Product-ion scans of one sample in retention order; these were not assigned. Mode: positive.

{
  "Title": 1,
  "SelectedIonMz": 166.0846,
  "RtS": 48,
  "x": [120.0784, 125.0182, 131.0542, 135.0504, 143.9964, 149.1093, 162.0213, 166.0833],
  "ab": [66, 5, 11, 9, 9, 8, 8, 100]
}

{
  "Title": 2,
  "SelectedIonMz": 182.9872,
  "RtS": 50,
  "x": [98.9722, 100.9446, 108.9614, 113.9629, 141.9529, 142.9635, 159.9695, 160.9720, 165.0524, 177.9809],
  "ab": [19, 18, 19, 34, 28, 26, 100, 27, 20, 19]
}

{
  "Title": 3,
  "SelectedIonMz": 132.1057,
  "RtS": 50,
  "x": [86.0944, 113.0574, 130.0584],
  "ab": [100, 58, 27]
}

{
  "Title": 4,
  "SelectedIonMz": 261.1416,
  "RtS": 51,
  "x": [86.0910, 117.0636, 132.1025, 143.1382, 199.1698, 219.0417, 243.1361, 243.2391, 244.1117, 245.0630],
  "ab": [18, 16, 100, 17, 15, 13, 48, 15, 17, 14]
}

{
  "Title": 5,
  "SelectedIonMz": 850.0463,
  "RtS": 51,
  "x": [247.9277, 299.9232, 451.9549, 471.9583, 563.9639, 675.9879, 807.9955, 809.0029, 810.0034, 850.0529],
  "ab": [8, 7, 10, 7, 15, 11, 100, 15, 7, 22]
}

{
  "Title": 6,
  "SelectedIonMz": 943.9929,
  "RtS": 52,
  "x": [315.1011, 367.0621, 369.1366, 438.1216, 445.7794, 587.9330, 641.9590, 678.0134, 739.1682, 944.0040],
  "ab": [6, 10, 8, 6, 7, 10, 11, 8, 10, 100]
}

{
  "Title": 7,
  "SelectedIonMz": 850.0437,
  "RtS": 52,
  "x": [471.9260, 541.9942, 675.9290, 676.0131, 676.0447, 807.9572, 808.0151, 809.0314, 809.0669, 850.0464],
  "ab": [16, 15, 22, 16, 21, 72, 100, 22, 25, 55]
}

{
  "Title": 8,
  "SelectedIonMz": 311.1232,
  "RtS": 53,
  "x": [151.0383, 165.1530, 182.0780, 208.1142, 255.9030, 264.0514, 294.2194, 301.1649, 309.1990, 311.1259],
  "ab": [26, 16, 100, 17, 27, 17, 18, 20, 19, 75]
}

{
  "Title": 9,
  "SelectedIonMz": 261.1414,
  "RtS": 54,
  "x": [86.0970, 115.1189, 132.0987, 132.1109, 148.0857, 197.1283, 225.1010, 242.1551, 243.1116, 243.1465],
  "ab": [69, 70, 66, 71, 71, 58, 64, 76, 100, 76]
}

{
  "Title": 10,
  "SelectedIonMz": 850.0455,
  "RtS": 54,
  "x": [236.9578, 247.9247, 267.9514, 451.9390, 563.9590, 675.9811, 807.8480, 808.0145, 809.0256, 850.0420],
  "ab": [13, 15, 14, 17, 33, 16, 17, 100, 20, 40]
}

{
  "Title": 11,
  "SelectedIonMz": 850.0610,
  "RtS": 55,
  "x": [166.0318, 205.0990, 231.1768, 299.9277, 360.9026, 675.9924, 808.0060, 809.0001, 810.0009, 850.0496],
  "ab": [6, 6, 5, 6, 5, 7, 100, 16, 14, 17]
}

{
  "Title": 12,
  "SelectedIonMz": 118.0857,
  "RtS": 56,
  "x": [117.0733, 118.0454, 118.0660, 118.0841, 118.1245],
  "ab": [23, 8, 35, 100, 39]
}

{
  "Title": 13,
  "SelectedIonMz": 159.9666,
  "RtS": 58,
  "x": [97.9568, 116.0726, 118.0522, 131.9727, 137.9690],
  "ab": [23, 78, 70, 100, 13]
}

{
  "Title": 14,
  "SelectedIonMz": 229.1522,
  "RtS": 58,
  "x": [84.0864, 118.0877, 131.9694, 134.9451, 135.1212, 136.1239, 183.1183, 187.9842, 211.0958, 211.1144],
  "ab": [33, 36, 31, 52, 36, 44, 100, 27, 34, 43]
}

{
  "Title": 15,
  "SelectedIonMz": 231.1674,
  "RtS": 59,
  "x": [86.0970, 127.0649, 155.0678, 185.1724, 189.1023, 189.1250, 191.1064],
  "ab": [72, 53, 53, 67, 100, 31, 41]
}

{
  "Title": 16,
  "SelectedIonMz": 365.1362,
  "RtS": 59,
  "x": [119.0501, 124.9965, 188.0615, 205.0415, 305.1300, 319.1507, 341.1817, 345.1707, 355.1232, 365.1401],
  "ab": [14, 19, 22, 19, 10, 25, 38, 26, 16, 100]
}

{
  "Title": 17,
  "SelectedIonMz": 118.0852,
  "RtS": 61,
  "x": [117.0578, 117.9561, 118.0201, 118.0872, 118.1211],
  "ab": [20, 11, 5, 100, 11]
}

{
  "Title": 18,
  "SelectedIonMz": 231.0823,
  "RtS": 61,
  "x": [97.0993, 118.0840, 143.9915, 151.1483, 174.9243, 183.1103, 194.0882, 203.0157, 231.0838],
  "ab": [8, 11, 9, 6, 8, 17, 10, 3, 100]
}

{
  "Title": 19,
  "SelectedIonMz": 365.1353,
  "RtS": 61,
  "x": [120.0803, 149.0256, 159.0937, 178.1383, 207.0529, 261.9363, 310.2550, 336.1136, 342.1659, 365.1343],
  "ab": [11, 13, 11, 16, 14, 12, 12, 17, 14, 100]
}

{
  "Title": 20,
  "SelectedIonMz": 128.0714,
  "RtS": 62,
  "x": [101.0573, 109.1017, 128.0722],
  "ab": [46, 35, 100]
}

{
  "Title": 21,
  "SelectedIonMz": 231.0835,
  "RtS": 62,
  "x": [85.0935, 87.0928, 116.0718, 149.1358, 189.0677, 195.9071, 209.9675, 231.0826],
  "ab": [6, 5, 6, 12, 4, 7, 6, 100]
}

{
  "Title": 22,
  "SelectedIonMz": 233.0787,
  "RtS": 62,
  "x": [108.9461, 157.0265, 161.0582, 188.0505, 197.0559, 205.1792, 233.0818],
  "ab": [10, 15, 11, 11, 11, 17, 100]
}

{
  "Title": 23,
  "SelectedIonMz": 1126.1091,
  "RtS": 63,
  "x": [170.0567, 188.0697, 189.0744, 205.0947, 206.0970, 321.9230, 789.9783, 922.0097, 922.9977, 923.0278],
  "ab": [3, 66, 5, 100, 14, 2, 2, 26, 3, 5]
}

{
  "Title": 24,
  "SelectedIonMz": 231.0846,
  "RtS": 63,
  "x": [118.0790, 170.0097, 172.9944, 185.1627, 186.9522, 188.1127, 196.0685, 212.0836, 229.1600, 231.0822],
  "ab": [9, 10, 12, 6, 6, 12, 9, 11, 10, 100]
}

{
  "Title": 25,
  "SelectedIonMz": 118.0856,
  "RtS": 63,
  "x": [77.0208, 118.0856],
  "ab": [20, 100]
}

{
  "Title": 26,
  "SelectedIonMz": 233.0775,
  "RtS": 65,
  "x": [86.1006, 119.1298, 188.1269, 215.1992],
  "ab": [100, 29, 49, 51]
}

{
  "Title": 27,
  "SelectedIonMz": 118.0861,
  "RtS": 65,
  "x": [118.0880],
  "ab": [100]
}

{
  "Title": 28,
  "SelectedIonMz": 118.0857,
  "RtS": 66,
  "x": [91.0537, 118.0841],
  "ab": [10, 100]
}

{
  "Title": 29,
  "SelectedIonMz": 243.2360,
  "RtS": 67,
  "x": [85.0974, 165.0508, 167.1006, 169.0368, 207.0959, 207.1423],
  "ab": [100, 30, 54, 53, 51, 41]
}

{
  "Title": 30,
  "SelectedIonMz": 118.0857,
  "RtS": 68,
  "x": [117.9753, 118.0849, 118.1207],
  "ab": [15, 100, 18]
}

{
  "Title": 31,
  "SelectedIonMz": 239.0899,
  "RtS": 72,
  "x": [90.0615, 105.0323, 133.0813, 135.1170, 155.9667, 205.0347, 220.2114, 239.0908],
  "ab": [20, 17, 26, 19, 20, 7, 25, 100]
}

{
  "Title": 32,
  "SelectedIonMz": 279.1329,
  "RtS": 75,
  "x": [116.0718, 119.0486, 136.0748, 149.0310, 185.1303, 205.1028, 262.1004, 263.1072, 277.2210, 279.1361],
  "ab": [22, 29, 72, 31, 35, 23, 19, 28, 29, 100]
}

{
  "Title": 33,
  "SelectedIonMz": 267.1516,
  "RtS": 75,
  "x": [139.1120, 171.0179, 180.1044, 220.9062, 229.1130, 237.2084, 243.0678, 249.1525, 251.1666, 265.1159],
  "ab": [53, 81, 100, 51, 40, 51, 44, 33, 43, 48]
}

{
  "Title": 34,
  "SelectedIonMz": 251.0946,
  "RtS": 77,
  "x": [99.0458, 99.0843, 143.1190, 149.1005, 203.9991, 208.9704, 215.1780, 233.1366, 249.1607, 251.0985],
  "ab": [33, 44, 26, 31, 29, 54, 31, 35, 33, 100]
}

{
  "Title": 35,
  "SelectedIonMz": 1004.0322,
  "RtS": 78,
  "x": [227.0654, 249.0636, 350.9881, 356.1830, 555.9318, 635.4616, 934.0908, 943.8927, 943.9904, 944.9985],
  "ab": [12, 17, 12, 12, 12, 17, 12, 12, 100, 28]
}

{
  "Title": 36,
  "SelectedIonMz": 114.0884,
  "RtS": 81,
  "x": [113.9549, 114.0903],
  "ab": [21, 100]
}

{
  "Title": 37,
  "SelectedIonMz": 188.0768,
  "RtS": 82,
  "x": [89.0410, 118.0323, 118.0634, 144.0325, 145.0340, 146.0265, 146.0555, 157.9861, 170.0666, 171.0672],
  "ab": [12, 13, 10, 11, 10, 19, 100, 16, 27, 11]
}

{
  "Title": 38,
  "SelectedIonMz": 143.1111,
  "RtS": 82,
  "x": [83.0178, 83.0470, 107.0898, 125.0940],
  "ab": [64, 87, 77, 100]
}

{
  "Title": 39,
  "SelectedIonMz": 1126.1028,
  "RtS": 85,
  "x": [188.0694, 189.0738, 205.0970, 206.1019, 789.9894, 922.0114, 923.0024],
  "ab": [49, 6, 100, 9, 3, 25, 6]
}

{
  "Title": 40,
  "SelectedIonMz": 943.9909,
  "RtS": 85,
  "x": [186.0737, 227.0822, 470.7997, 501.1658, 533.1179, 571.1085, 621.9238, 667.0354, 676.8488, 943.9895],
  "ab": [6, 11, 4, 4, 4, 5, 5, 4, 4, 100]
}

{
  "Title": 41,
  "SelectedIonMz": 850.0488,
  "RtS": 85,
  "x": [227.9253, 229.1537, 303.0845, 451.9614, 543.9628, 655.9639, 675.9816, 807.9998, 808.9864, 850.0394],
  "ab": [5, 6, 5, 6, 11, 7, 22, 100, 15, 39]
}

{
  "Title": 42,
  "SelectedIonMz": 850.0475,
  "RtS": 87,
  "x": [299.9281, 319.9326, 339.9345, 359.9501, 431.9344, 635.9800, 675.9800, 808.0028, 809.0073, 850.0477],
  "ab": [5, 5, 6, 8, 5, 5, 12, 100, 20, 43]
}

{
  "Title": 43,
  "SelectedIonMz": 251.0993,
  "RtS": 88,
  "x": [85.0663, 117.0894, 151.9862, 187.1109, 204.1239, 233.0794],
  "ab": [87, 100, 87, 68, 55, 66]
}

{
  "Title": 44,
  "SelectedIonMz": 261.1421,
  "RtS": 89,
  "x": [84.0401, 86.0945, 103.0601, 132.0978, 159.0833, 198.1124, 221.0806, 244.1148, 246.1098, 261.1412],
  "ab": [5, 12, 8, 16, 5, 6, 5, 10, 7, 100]
}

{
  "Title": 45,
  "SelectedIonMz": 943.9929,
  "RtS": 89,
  "x": [227.0790, 267.1293, 435.0542, 567.0538, 619.0439, 677.0132, 743.3477, 784.9503, 877.9100, 943.9889],
  "ab": [11, 7, 5, 4, 5, 5, 5, 8, 4, 100]
}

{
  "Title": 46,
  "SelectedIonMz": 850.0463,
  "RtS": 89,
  "x": [317.9370, 319.9452, 543.9536, 563.9637, 628.0156, 675.9824, 676.9783, 807.9977, 809.0010, 850.0427],
  "ab": [5, 6, 10, 13, 6, 12, 6, 100, 39, 35]
}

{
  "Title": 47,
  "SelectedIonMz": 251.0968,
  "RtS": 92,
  "x": [138.0474, 160.9035, 164.1088, 165.1315, 192.1018, 193.1883, 199.9231, 211.9857, 232.2069, 233.1520],
  "ab": [60, 61, 59, 79, 62, 100, 65, 79, 59, 59]
}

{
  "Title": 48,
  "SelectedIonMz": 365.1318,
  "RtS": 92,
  "x": [142.9386, 181.0566, 255.1261, 258.1158, 282.9820, 303.0693, 303.1093, 319.1385, 363.2082, 365.1282],
  "ab": [19, 19, 18, 18, 22, 18, 20, 21, 23, 100]
}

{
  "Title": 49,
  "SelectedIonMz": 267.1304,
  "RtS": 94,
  "x": [81.0735, 95.0924, 163.1422, 165.0801, 208.1382, 209.1288, 231.1438, 249.0931, 249.1615, 250.1064],
  "ab": [100, 98, 55, 59, 79, 58, 78, 93, 63, 56]
}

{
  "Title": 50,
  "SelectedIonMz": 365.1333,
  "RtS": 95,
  "x": [136.0747, 167.0668, 167.1405, 265.0908, 298.1306, 303.0368, 319.1624, 341.1658, 342.1718, 365.1303],
  "ab": [12, 17, 13, 12, 14, 16, 29, 12, 14, 100]
}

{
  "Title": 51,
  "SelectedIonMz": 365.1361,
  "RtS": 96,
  "x": [171.0296, 178.1322, 256.0818, 279.1443, 301.1483, 305.2439, 323.9680, 342.1771, 346.1410, 365.1313],
  "ab": [7, 8, 8, 8, 9, 10, 6, 15, 10, 100]
}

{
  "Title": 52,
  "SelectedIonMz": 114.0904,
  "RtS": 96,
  "x": [85.0642, 96.0411, 114.0892],
  "ab": [17, 4, 100]
}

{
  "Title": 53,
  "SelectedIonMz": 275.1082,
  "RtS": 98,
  "x": [111.0792, 129.0679, 140.0550, 161.0239, 163.1076, 225.0374, 257.1550, 258.1472, 273.2396, 275.1115],
  "ab": [12, 29, 28, 14, 22, 18, 20, 15, 23, 100]
}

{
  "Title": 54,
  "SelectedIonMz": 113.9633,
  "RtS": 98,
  "x": [104.9275],
  "ab": [100]
}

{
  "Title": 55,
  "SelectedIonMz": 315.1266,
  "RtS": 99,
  "x": [105.0331, 149.0577, 167.1469, 177.0588, 179.0705, 200.1016, 250.2286, 254.0177, 281.2619, 287.1747],
  "ab": [37, 100, 16, 15, 27, 30, 13, 14, 16, 17]
}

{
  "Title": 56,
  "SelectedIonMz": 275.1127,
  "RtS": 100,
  "x": [106.0239, 159.0074, 159.1335, 170.0659, 194.2037, 255.1062, 256.1533, 258.2459, 259.1094, 275.1104],
  "ab": [8, 13, 11, 10, 11, 7, 13, 9, 19, 100]
}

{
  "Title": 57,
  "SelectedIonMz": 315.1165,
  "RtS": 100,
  "x": [86.0947, 149.0603, 149.1435, 179.1329, 202.1188, 210.9097, 227.0951, 254.1221, 269.1227, 303.1837],
  "ab": [21, 100, 19, 19, 16, 21, 20, 22, 16, 18]
}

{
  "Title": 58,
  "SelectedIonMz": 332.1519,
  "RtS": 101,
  "x": [84.0438, 139.0783, 149.0569, 151.1013, 157.0905, 159.0784, 170.0650, 257.0898, 272.9419, 315.1141],
  "ab": [17, 16, 100, 18, 17, 29, 20, 20, 20, 17]
}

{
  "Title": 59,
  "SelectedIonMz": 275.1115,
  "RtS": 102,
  "x": [116.0635, 165.0773, 203.0432, 229.9411, 257.1379, 257.2461, 258.2390, 259.1584, 273.1597, 275.1111],
  "ab": [17, 11, 9, 10, 19, 9, 15, 12, 9, 100]
}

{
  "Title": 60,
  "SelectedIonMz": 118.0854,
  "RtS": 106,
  "x": [118.0864, 118.1294, 118.3837],
  "ab": [100, 4, 4]
}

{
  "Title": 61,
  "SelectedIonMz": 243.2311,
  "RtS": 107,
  "x": [85.0962, 140.1526, 156.9920, 183.0978, 209.1179, 212.9524, 215.1050, 221.0276, 224.1623, 227.1822],
  "ab": [71, 47, 35, 58, 49, 57, 59, 48, 41, 100]
}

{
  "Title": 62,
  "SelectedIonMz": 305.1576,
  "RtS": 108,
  "x": [107.0892, 198.1271, 226.8905, 234.2412, 239.1273, 263.1269, 283.0958, 287.2462, 299.0589, 305.1592],
  "ab": [14, 13, 17, 16, 15, 12, 13, 14, 20, 100]
}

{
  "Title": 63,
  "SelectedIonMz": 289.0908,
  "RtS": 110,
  "x": [110.0694, 139.0388, 157.0493, 161.0585, 165.0581, 185.0254, 185.0935, 231.0376, 273.1823, 289.0926],
  "ab": [20, 28, 17, 16, 43, 12, 17, 13, 12, 100]
}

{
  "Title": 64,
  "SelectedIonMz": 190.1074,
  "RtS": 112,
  "x": [144.1008, 161.9675, 172.0969, 173.1273, 176.0653],
  "ab": [100, 11, 35, 6, 9]
}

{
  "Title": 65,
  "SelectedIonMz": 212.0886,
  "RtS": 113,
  "x": [137.1321, 149.0540, 165.0813, 195.1026, 212.0859],
  "ab": [15, 24, 9, 22, 100]
}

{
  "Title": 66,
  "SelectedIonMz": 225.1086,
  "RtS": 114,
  "x": [123.0749, 127.0778, 137.9625, 159.9710, 179.9412, 200.9893, 207.0995, 207.1523, 225.1125],
  "ab": [25, 12, 4, 21, 20, 13, 10, 25, 100]
}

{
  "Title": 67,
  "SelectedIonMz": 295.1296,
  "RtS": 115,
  "x": [120.0821, 121.0847, 132.1026, 166.0824, 179.1783, 254.0079, 278.0954, 285.2866, 293.2155, 295.1311],
  "ab": [23, 10, 11, 91, 11, 11, 15, 11, 11, 100]
}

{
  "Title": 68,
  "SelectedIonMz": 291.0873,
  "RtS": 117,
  "x": [123.0481, 130.0528, 139.0421, 147.0436, 156.0640, 165.0523, 188.0722, 205.0855, 246.1360, 273.0854],
  "ab": [55, 26, 100, 20, 25, 54, 86, 38, 29, 41]
}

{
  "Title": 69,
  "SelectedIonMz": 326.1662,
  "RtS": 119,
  "x": [157.0824, 159.0761, 171.1078, 202.0644, 235.1638, 250.9949, 265.1377, 280.1674, 303.1945, 326.1682],
  "ab": [17, 25, 25, 22, 22, 19, 21, 81, 18, 100]
}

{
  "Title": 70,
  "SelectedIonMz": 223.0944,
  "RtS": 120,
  "x": [99.0415, 111.1164, 123.1051, 159.1336, 162.1236, 163.1073, 205.0669, 205.1142, 221.0664],
  "ab": [62, 70, 14, 92, 54, 100, 66, 61, 75]
}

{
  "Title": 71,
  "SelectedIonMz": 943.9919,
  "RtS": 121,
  "x": [198.0853, 213.0903, 271.0874, 392.0837, 489.0768, 544.1359, 676.1362, 832.0901, 870.3032, 943.9916],
  "ab": [7, 6, 10, 6, 6, 6, 6, 4, 5, 100]
}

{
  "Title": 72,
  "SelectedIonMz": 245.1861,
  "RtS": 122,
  "x": [85.0325, 86.0976, 95.0485, 125.0894, 132.0340, 151.0792, 185.0837, 198.1375, 217.0854],
  "ab": [26, 100, 71, 59, 53, 81, 65, 78, 81]
}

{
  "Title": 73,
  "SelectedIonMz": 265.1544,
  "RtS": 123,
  "x": [120.0815, 135.0981, 166.0795, 173.1118, 191.0788, 211.1201, 225.0913, 247.1015, 249.1728, 259.1505],
  "ab": [56, 60, 100, 69, 63, 64, 59, 59, 62, 54]
}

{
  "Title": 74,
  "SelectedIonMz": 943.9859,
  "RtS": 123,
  "x": [140.0430, 176.1074, 301.0640, 308.0003, 427.1319, 614.1293, 644.0411, 659.9445, 866.8436, 943.9810],
  "ab": [16, 12, 6, 6, 7, 8, 8, 8, 7, 100]
}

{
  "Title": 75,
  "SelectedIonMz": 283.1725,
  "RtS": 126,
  "x": [93.0684, 133.0837, 151.1017, 163.1183, 167.1046, 197.1322, 199.0612, 231.0364, 266.1400, 283.1716],
  "ab": [20, 44, 18, 20, 15, 25, 26, 16, 15, 100]
}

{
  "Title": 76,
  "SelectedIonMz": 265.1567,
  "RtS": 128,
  "x": [89.0596, 120.0789, 125.0958, 152.0321, 166.0844, 199.0045, 209.1129, 219.1457, 244.9195, 259.1350],
  "ab": [36, 35, 35, 23, 100, 20, 29, 31, 21, 26]
}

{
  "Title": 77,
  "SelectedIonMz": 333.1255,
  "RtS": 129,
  "x": [137.0566, 149.0634, 167.0679, 188.0688, 189.0418, 205.0981, 209.1487, 240.0186, 285.1776, 316.1222],
  "ab": [34, 30, 100, 25, 23, 16, 16, 18, 15, 22]
}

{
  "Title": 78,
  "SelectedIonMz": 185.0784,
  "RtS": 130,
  "x": [97.9659, 109.0307, 153.0538, 162.8994, 163.1155, 167.1055, 185.0770],
  "ab": [9, 14, 36, 12, 17, 10, 100]
}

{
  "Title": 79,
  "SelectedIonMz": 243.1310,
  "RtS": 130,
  "x": [86.0963, 132.1005, 139.1089, 182.0938, 197.1318, 198.9423, 201.1313, 209.1491, 227.1943, 243.1293],
  "ab": [24, 32, 19, 21, 86, 20, 18, 16, 23, 100]
}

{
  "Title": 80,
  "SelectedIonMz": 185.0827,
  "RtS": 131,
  "x": [82.0739, 123.1153, 127.0952, 149.0938, 151.0785, 153.0533, 161.9706, 167.1107, 170.0555, 181.1245],
  "ab": [21, 26, 23, 20, 22, 100, 24, 26, 32, 35]
}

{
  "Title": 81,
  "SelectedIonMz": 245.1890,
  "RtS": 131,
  "x": [86.0960, 99.0388, 132.0257, 132.0945, 169.0969, 176.9941, 181.1261, 199.1780, 227.1748, 245.1854],
  "ab": [21, 10, 12, 12, 12, 11, 10, 36, 13, 100]
}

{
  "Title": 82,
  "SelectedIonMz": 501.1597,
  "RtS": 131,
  "x": [133.0868, 138.0567, 169.0528, 180.0594, 228.1633, 281.1455, 300.2025, 443.0331, 454.1886, 501.1619],
  "ab": [6, 5, 4, 6, 4, 4, 4, 4, 6, 100]
}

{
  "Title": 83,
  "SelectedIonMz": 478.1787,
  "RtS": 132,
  "x": [115.0441, 167.0751, 185.0823, 227.1023, 229.1222, 233.0804, 235.0988, 252.1069, 459.3091, 476.3295],
  "ab": [27, 47, 100, 76, 29, 55, 40, 40, 37, 26]
}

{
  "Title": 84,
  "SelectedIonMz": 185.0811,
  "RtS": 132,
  "x": [86.0974, 95.0836, 125.0554, 126.1011, 153.0519, 154.0666, 161.9648, 167.1054, 170.0659, 185.0823],
  "ab": [15, 13, 25, 12, 26, 11, 8, 13, 10, 100]
}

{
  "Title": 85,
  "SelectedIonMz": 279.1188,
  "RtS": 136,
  "x": [97.0248, 149.0304, 185.0885, 186.1158, 200.0735, 209.0826, 233.1228, 248.0566, 269.8558, 279.1200],
  "ab": [16, 16, 30, 17, 22, 18, 22, 19, 16, 100]
}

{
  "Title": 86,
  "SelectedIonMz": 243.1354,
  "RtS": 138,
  "x": [121.0948, 132.0971, 132.1173, 136.0702, 197.1327, 198.1467, 200.1305, 207.1561, 225.0538, 243.1384],
  "ab": [31, 40, 26, 27, 100, 35, 35, 32, 28, 88]
}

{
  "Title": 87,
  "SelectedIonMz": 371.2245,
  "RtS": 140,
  "x": [89.0520, 116.0731, 133.0867, 177.1108, 221.1397, 257.1725, 286.1097, 355.1834, 369.1568, 371.2234],
  "ab": [11, 13, 37, 20, 11, 13, 13, 12, 12, 100]
}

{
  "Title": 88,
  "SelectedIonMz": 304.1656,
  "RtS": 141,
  "x": [144.0908, 159.0927, 188.0696, 205.0936, 213.1145, 223.1537, 247.1140, 285.1436, 287.1476, 288.1368],
  "ab": [36, 79, 74, 100, 35, 35, 31, 38, 74, 51]
}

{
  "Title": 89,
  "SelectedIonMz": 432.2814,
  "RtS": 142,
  "x": [116.0740, 133.0323, 166.0879, 177.1020, 177.1155, 213.1627, 227.1078, 415.2602, 418.2941, 432.2853],
  "ab": [20, 24, 20, 31, 29, 20, 22, 100, 21, 66]
}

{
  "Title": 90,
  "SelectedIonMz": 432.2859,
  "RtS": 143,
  "x": [133.0598, 133.0945, 177.1183, 222.1505, 233.1496, 415.2067, 415.2402, 415.2780, 416.2085, 416.2802],
  "ab": [26, 40, 29, 23, 23, 25, 36, 100, 24, 31]
}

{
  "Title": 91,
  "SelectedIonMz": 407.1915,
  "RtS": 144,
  "x": [181.0480, 189.0933, 200.0776, 255.1536, 267.1371, 295.2220, 309.1183, 349.1845, 349.2170, 403.1776],
  "ab": [55, 56, 55, 59, 64, 64, 100, 97, 83, 65]
}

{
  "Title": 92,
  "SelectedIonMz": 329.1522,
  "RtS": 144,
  "x": [97.0586, 107.0533, 109.0732, 113.0618, 149.1064, 155.1235, 172.1405, 183.1128, 234.0806, 295.0922],
  "ab": [22, 29, 21, 20, 21, 18, 100, 24, 30, 17]
}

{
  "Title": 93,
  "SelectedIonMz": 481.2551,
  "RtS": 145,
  "x": [188.0980, 191.1052, 227.0783, 227.1124, 233.0774, 267.1577, 316.1163, 372.2420, 479.2685, 481.2610],
  "ab": [1, 1, 1, 1, 1, 3, 2, 1, 2, 100]
}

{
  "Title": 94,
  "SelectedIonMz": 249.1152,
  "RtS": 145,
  "x": [127.0791, 131.1129, 133.0993, 163.0689, 170.9836, 213.1134, 223.1174, 233.0638, 240.9766, 245.1071],
  "ab": [100, 74, 59, 72, 72, 71, 91, 75, 77, 89]
}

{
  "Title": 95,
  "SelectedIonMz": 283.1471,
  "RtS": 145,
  "x": [97.0925, 130.0586, 156.0743, 176.9728, 181.0399, 241.0190, 243.2320, 265.1429, 281.1081, 281.1386],
  "ab": [53, 51, 57, 50, 53, 47, 73, 100, 60, 86]
}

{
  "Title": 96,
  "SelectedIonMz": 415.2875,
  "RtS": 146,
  "x": [133.0829, 157.0576, 177.1127, 215.1320, 221.1395, 267.1945, 283.1765, 327.2009, 353.1013, 371.2437],
  "ab": [100, 51, 63, 28, 62, 28, 27, 29, 27, 32]
}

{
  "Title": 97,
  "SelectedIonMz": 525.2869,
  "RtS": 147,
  "x": [199.0746, 207.0760, 251.1003, 273.0533, 283.1316, 295.1407, 324.1309, 409.2020, 437.2442, 520.1606],
  "ab": [46, 61, 50, 54, 100, 50, 50, 70, 68, 50]
}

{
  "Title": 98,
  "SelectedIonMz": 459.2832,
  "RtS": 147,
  "x": [89.0562, 133.0501, 133.0830, 149.0707, 173.0543, 187.0862, 237.0772, 245.0770, 245.1275, 263.1203],
  "ab": [73, 100, 77, 62, 75, 62, 60, 99, 67, 83]
}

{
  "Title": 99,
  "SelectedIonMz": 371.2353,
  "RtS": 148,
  "x": [89.0580, 133.0839, 177.1104, 221.1324, 239.1465, 265.1638, 283.1720, 327.1982, 369.1400, 369.1879],
  "ab": [16, 100, 92, 19, 9, 14, 9, 9, 17, 6]
}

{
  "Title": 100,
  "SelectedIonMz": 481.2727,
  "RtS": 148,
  "x": [139.0512, 173.0947, 182.0710, 209.0793, 215.0700, 245.0494, 263.1370, 283.1468, 348.1446, 401.1404],
  "ab": [70, 63, 47, 48, 70, 53, 69, 57, 59, 100]
}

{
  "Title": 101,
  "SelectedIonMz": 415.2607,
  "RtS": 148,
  "x": [133.0842, 175.0952, 177.1102, 178.1155, 231.1172, 265.1554, 303.1332, 353.1934, 371.2112, 415.2547],
  "ab": [75, 22, 96, 17, 18, 18, 17, 18, 18, 100]
}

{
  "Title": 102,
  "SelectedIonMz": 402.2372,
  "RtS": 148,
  "x": [89.0571, 103.0387, 191.0923, 239.1437, 263.0555, 339.2075, 341.1858, 385.2058, 386.2046, 402.2325],
  "ab": [8, 28, 7, 7, 7, 8, 9, 100, 17, 39]
}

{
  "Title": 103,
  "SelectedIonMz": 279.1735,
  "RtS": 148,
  "x": [86.0952, 95.0482, 99.0405, 120.0799, 163.1023, 181.1215, 207.1335, 208.1408, 224.1152, 238.1415],
  "ab": [100, 36, 39, 80, 43, 42, 44, 38, 45, 52]
}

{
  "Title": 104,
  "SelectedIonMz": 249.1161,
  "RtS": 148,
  "x": [132.0839, 170.0670, 177.0499, 187.0753, 190.0958, 201.0046, 204.0760, 221.1019, 230.1508, 239.0183],
  "ab": [64, 52, 44, 100, 42, 48, 52, 48, 56, 48]
}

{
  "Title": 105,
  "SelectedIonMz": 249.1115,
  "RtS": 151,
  "x": [109.0496, 128.0462, 167.0850, 174.0562, 204.0756, 205.0858, 210.1001, 221.1351, 237.0367, 249.1141],
  "ab": [14, 13, 17, 11, 14, 11, 10, 20, 11, 100]
}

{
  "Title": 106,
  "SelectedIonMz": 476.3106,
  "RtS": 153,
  "x": [115.0482, 133.0371, 133.0883, 145.0687, 225.1011, 233.1139, 295.1239, 325.0606, 459.2681, 462.2489],
  "ab": [48, 34, 55, 42, 33, 33, 83, 33, 100, 35]
}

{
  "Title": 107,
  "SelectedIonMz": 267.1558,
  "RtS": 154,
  "x": [97.1008, 149.0604, 159.0730, 160.0947, 187.0743, 187.0956, 187.1328, 230.1220, 237.1106, 249.1095],
  "ab": [7, 7, 11, 7, 15, 6, 7, 7, 11, 100]
}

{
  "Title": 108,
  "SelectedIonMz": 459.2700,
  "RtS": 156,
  "x": [89.0567, 133.0825, 177.1075, 191.0809, 221.1354, 236.0777, 257.1410, 283.1721, 415.2577, 459.2706],
  "ab": [25, 100, 58, 18, 53, 19, 20, 23, 20, 99]
}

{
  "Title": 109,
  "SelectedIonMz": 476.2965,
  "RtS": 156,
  "x": [89.0433, 133.0675, 185.0500, 248.0967, 271.0780, 271.1073, 271.1290, 459.2493, 459.3004, 460.3024],
  "ab": [82, 60, 44, 40, 56, 52, 47, 60, 100, 53]
}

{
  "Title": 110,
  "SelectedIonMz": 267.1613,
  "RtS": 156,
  "x": [161.0609, 172.0578, 185.0647, 203.0774, 219.0949, 226.0958, 249.1041, 249.1382, 250.1001, 251.1519],
  "ab": [12, 12, 13, 12, 15, 15, 100, 55, 29, 13]
}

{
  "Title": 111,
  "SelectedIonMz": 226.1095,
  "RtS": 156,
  "x": [113.0151, 123.1192, 127.0608, 127.0801, 129.0570, 135.0822, 151.1128, 167.8593, 194.0256, 207.1297],
  "ab": [100, 53, 62, 51, 52, 51, 66, 51, 62, 51]
}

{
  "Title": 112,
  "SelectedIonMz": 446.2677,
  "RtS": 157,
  "x": [101.0591, 133.0629, 175.0959, 191.0861, 221.1271, 249.0933, 267.1203, 279.1395, 429.2142, 430.2391],
  "ab": [12, 12, 14, 11, 11, 12, 12, 13, 100, 13]
}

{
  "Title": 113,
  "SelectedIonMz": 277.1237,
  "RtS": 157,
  "x": [85.1001, 86.0928, 120.0756, 120.0925, 166.0828, 199.0728, 219.0701, 231.1085, 243.1030, 244.1546],
  "ab": [71, 69, 100, 64, 95, 68, 65, 96, 65, 54]
}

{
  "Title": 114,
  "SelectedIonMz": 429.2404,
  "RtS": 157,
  "x": [133.0862, 173.1369, 177.1081, 201.0822, 207.0539, 207.1154, 226.0782, 226.1004, 235.0814, 412.2435],
  "ab": [41, 37, 100, 41, 32, 36, 57, 60, 38, 38]
}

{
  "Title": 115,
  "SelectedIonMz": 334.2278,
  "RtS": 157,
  "x": [115.0590, 149.0558, 165.0950, 197.0765, 201.1132, 215.0173, 215.1228, 216.1295, 226.1727, 332.1221],
  "ab": [8, 18, 8, 9, 10, 9, 100, 22, 8, 10]
}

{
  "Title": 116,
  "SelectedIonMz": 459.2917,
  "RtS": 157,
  "x": [89.0582, 90.0562, 107.0678, 133.0851, 171.1054, 177.1067, 221.1620, 371.2178, 440.1959, 443.2011],
  "ab": [76, 23, 21, 100, 20, 99, 20, 23, 23, 25]
}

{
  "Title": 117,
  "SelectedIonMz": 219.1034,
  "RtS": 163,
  "x": [157.0582, 159.0789, 160.0544, 161.0934, 171.0780, 189.0809, 189.1003, 194.9502, 202.0935, 219.1018],
  "ab": [14, 18, 9, 8, 6, 14, 10, 6, 8, 100]
}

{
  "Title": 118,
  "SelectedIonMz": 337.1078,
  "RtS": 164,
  "x": [166.0900, 175.9749, 179.0706, 215.1285, 218.0456, 220.1019, 221.1173, 335.1545, 335.2155, 337.1059],
  "ab": [5, 4, 4, 4, 3, 4, 4, 9, 6, 100]
}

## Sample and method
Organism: Homo sapiens
Acquired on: maXis
Preparation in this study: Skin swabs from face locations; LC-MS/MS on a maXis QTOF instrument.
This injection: material: facial skin swab; treatment: no cleanser (washout, water only); time: end of washout, week 4
Project: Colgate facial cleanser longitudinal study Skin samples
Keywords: Facial cleanser, skin, temporal
